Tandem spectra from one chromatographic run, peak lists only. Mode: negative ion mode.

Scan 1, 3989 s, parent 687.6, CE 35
mzs = [639.9, 641.6, 642.6]
intensities = [3, 100, 16]

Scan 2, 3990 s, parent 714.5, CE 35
mzs = [255.3, 256.2, 279.2, 280.2, 452.2, 453.3, 459.3]
intensities = [27, 4, 100, 19, 18, 4, 2]

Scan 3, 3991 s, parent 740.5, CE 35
mzs = [277.3, 279.2, 280.3, 281.2, 282.3, 476.2, 477.2, 478.3, 670.7, 697.4]
intensities = [7, 75, 17, 100, 16, 14, 4, 8, 4, 7]

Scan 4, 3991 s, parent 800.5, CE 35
mzs = [730.4, 731.4, 738.4, 740.3, 741.3]
intensities = [4, 2, 2, 100, 13]

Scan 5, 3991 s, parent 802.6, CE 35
mzs = [740.3, 741.4, 742.4, 743.4, 756.3]
intensities = [100, 48, 93, 12, 5]

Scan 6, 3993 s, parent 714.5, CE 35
mzs = [255.2, 256.2, 279.2, 280.1, 452.1, 459.3, 678.1]
intensities = [32, 4, 100, 15, 16, 4, 2]

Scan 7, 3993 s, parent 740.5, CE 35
mzs = [277.3, 279.2, 280.2, 281.2, 282.2, 476.3, 478.2, 504.1, 671.6, 697.6]
intensities = [8, 77, 11, 100, 15, 14, 11, 5, 3, 8]

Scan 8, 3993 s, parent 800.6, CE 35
mzs = [714.3, 730.4, 731.5, 738.4, 740.3, 741.4, 752.2]
intensities = [2, 4, 2, 2, 100, 15, 3]

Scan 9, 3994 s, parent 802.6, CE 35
mzs = [740.4, 741.3, 742.3, 743.4, 756.5]
intensities = [100, 49, 90, 8, 5]

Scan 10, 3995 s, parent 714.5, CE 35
mzs = [255.2, 256.2, 279.2, 280.2, 452.2, 453.3, 459.3, 476.1]
intensities = [28, 3, 100, 11, 17, 3, 3, 2]

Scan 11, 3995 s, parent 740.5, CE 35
mzs = [277.1, 279.2, 280.2, 281.2, 282.2, 476.2, 478.2, 671.9, 692.7, 697.4]
intensities = [4, 78, 11, 100, 14, 10, 14, 5, 3, 9]

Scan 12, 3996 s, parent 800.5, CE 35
mzs = [730.4, 740.3, 741.3, 752.3]
intensities = [4, 100, 13, 2]

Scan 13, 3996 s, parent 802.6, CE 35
mzs = [740.3, 741.4, 742.4, 743.3, 756.1]
intensities = [100, 41, 87, 13, 6]

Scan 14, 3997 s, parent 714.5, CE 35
mzs = [255.2, 256.3, 279.1, 280.2, 452.2, 453.3, 459.1]
intensities = [34, 4, 100, 13, 17, 3, 3]

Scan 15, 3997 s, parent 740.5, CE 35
mzs = [277.2, 279.2, 280.2, 281.2, 282.3, 476.3, 478.3, 504.2, 670.7, 697.5]
intensities = [7, 75, 12, 100, 13, 16, 10, 4, 3, 6]

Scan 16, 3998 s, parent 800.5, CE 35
mzs = [730.4, 731.2, 740.3, 741.3, 752.4]
intensities = [3, 3, 100, 12, 2]

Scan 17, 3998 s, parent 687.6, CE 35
mzs = [639.9, 641.5, 642.5]
intensities = [3, 100, 14]

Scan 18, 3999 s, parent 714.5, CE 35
mzs = [255.2, 256.3, 279.2, 280.3, 452.2, 453.2, 459.3, 476.1]
intensities = [29, 3, 100, 16, 20, 2, 3, 2]

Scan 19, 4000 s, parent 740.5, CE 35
mzs = [277.2, 279.2, 281.1, 282.3, 476.2, 478.1, 504.1, 672.4, 693.4, 697.6]
intensities = [7, 76, 100, 14, 16, 11, 6, 6, 5, 9]

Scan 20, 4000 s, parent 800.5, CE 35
mzs = [714.3, 730.4, 731.4, 738.3, 739.7, 740.4, 741.3]
intensities = [3, 4, 2, 3, 7, 100, 12]

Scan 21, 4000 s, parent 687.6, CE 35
mzs = [641.5, 642.5]
intensities = [100, 12]

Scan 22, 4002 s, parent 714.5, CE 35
mzs = [255.2, 256.3, 279.2, 280.2, 452.2, 459.3, 460.4]
intensities = [34, 3, 100, 15, 17, 3, 2]

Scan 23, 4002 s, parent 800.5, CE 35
mzs = [730.4, 740.3, 741.4]
intensities = [5, 100, 12]

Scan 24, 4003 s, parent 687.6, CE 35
mzs = [639.8, 641.5, 642.6]
intensities = [2, 100, 13]

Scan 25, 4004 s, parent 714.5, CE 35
mzs = [255.2, 256.3, 279.2, 280.2, 452.3, 453.3, 459.1, 460.3]
intensities = [31, 4, 100, 16, 12, 3, 4, 2]

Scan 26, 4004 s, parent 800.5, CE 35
mzs = [714.5, 730.4, 738.2, 740.3, 741.3]
intensities = [3, 3, 2, 100, 13]

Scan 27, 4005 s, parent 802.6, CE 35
mzs = [740.4, 741.4, 742.3, 743.2, 756.3]
intensities = [100, 47, 92, 5, 4]

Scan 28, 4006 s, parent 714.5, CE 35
mzs = [255.2, 256.3, 279.2, 280.2, 434.2, 452.2, 453.2, 459.2, 476.3]
intensities = [30, 3, 100, 17, 2, 15, 3, 4, 2]

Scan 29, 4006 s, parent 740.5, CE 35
mzs = [277.1, 279.1, 280.5, 281.2, 282.3, 476.2, 478.2, 678.3, 697.6, 722.8]
intensities = [8, 79, 22, 100, 15, 12, 10, 6, 7, 4]

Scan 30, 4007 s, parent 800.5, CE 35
mzs = [730.5, 731.3, 738.1, 740.3, 741.3, 752.5]
intensities = [2, 2, 2, 100, 26, 3]

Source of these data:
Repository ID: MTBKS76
